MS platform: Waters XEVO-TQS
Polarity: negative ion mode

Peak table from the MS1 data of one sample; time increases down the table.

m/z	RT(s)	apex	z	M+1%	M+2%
438.831	283	3.6e6	-	-	-
282.467	283	3.3e6	-	-	-
282.979	283	2.8e6	-	-	-
282.723	283	2.8e6	-	-	-
202.908	285	4.2e6	-	-	-
280.995	285	4.0e6	-	-	-
530.038	285	3.5e6	-	-	-
490.483	285	3.2e6	-	-	-
530.167	288	4.6e6	-	-	-
257.185	288	4.5e6	-	-	-
438.575	288	4.1e6	-	-	-
527.862	288	3.2e6	-	-	-
490.675	288	3.2e6	-	-	-
401.580	288	3.1e6	-	-	-
203.164	288	3.1e6	-	-	-
188.827	288	3.1e6	-	-	-
313.061	290	5.4e6	-	-	-
412.717	290	4.8e6	-	-	-
312.101	290	4.4e6	-	-	-
212.253	290	4.1e6	-	-	-
68.497	290	4.1e6	-	-	-
282.851	290	3.5e6	-	-	-
412.397	292	7.1e6	-	-	-
412.845	292	5.8e6	-	-	-
311.205	292	5.0e6	-	-	-
530.358	292	4.8e6	-	-	-
282.787	292	3.6e6	-	-	-
132.247	292	3.1e6	-	-	-
112.277	294	1.0e7	-	-	-
349.096	294	8.7e6	-	-	-
311.141	294	6.9e6	-	-	-
68.882	294	5.9e6	-	-	-
488.563	294	5.9e6	-	-	-
412.781	294	5.4e6	-	-	-
410.925	294	5.3e6	-	-	-
282.531	294	4.6e6	-	-	-
68.625	294	4.5e6	-	-	-
69.010	294	4.4e6	-	-	-
488.179	294	4.3e6	-	-	-
438.511	294	3.4e6	-	-	-
438.319	294	3.3e6	-	-	-
438.383	294	2.9e6	-	-	-
348.392	296	7.3e6	-	-	-
412.269	296	6.3e6	-	-	-
488.371	296	5.4e6	-	-	-
324.582	296	3.6e6	-	-	-
528.182	296	3.6e6	-	-	-
184.219	296	3.5e6	-	-	-
438.447	296	3.3e6	-	-	-
162.649	296	3.2e6	-	-	-
366.889	298	2.2e7	-	-	-
366.441	298	2.0e7	-	-	-
182.235	298	1.2e7	-	-	-
408.365	298	7.1e6	-	-	-
348.264	298	6.2e6	-	-	-
488.691	298	5.7e6	-	-	-
324.774	298	5.6e6	-	-	-
325.030	298	4.0e6	-	-	-
180.506	298	3.2e6	-	-	-
180.826	298	2.9e6	-	-	-
366.953	300	2.0e7	-	-	-
397.356	300	5.3e6	-	-	-
310.117	300	4.8e6	-	-	-
244.704	300	4.6e6	-	-	-
397.676	300	4.4e6	-	-	-
69.074	300	4.2e6	-	-	-
253.856	300	4.0e6	-	-	-
244.576	300	3.9e6	-	-	-
162.521	300	3.9e6	-	-	-
257.889	300	3.8e6	-	-	-
255.072	300	3.7e6	-	-	-
180.698	300	3.1e6	-	-	-
202.588	300	3.1e6	-	-	-
366.505	302	2.1e7	-	-	-
396.204	302	1.4e7	-	-	-
166.489	302	4.9e6	-	-	-
244.896	302	4.4e6	-	-	-
367.337	302	4.4e6	-	-	-
245.024	302	4.3e6	-	-	-
367.145	304	1.2e7	-	-	-
396.140	304	6.2e6	-	-	-
367.273	304	5.4e6	-	-	-
244.832	304	5.3e6	-	-	-
280.418	304	5.0e6	-	-	-
282.595	304	4.5e6	-	-	-
397.420	304	4.1e6	-	-	-
260.385	304	3.7e6	-	-	-
244.768	304	3.6e6	-	-	-
260.321	304	3.5e6	-	-	-
366.377	306	2.1e7	-	-	-
367.209	306	9.3e6	-	-	-
488.435	306	5.3e6	-	-	-
167.129	306	3.8e6	-	-	-
183.899	308	6.5e6	-	-	-
162.585	308	3.9e6	-	-	-
183.963	310	6.7e6	-	-	-
324.646	310	5.4e6	-	-	-
282.723	310	4.5e6	-	-	-
488.883	310	4.1e6	-	-	-
196.572	312	2.4e7	-	-	-
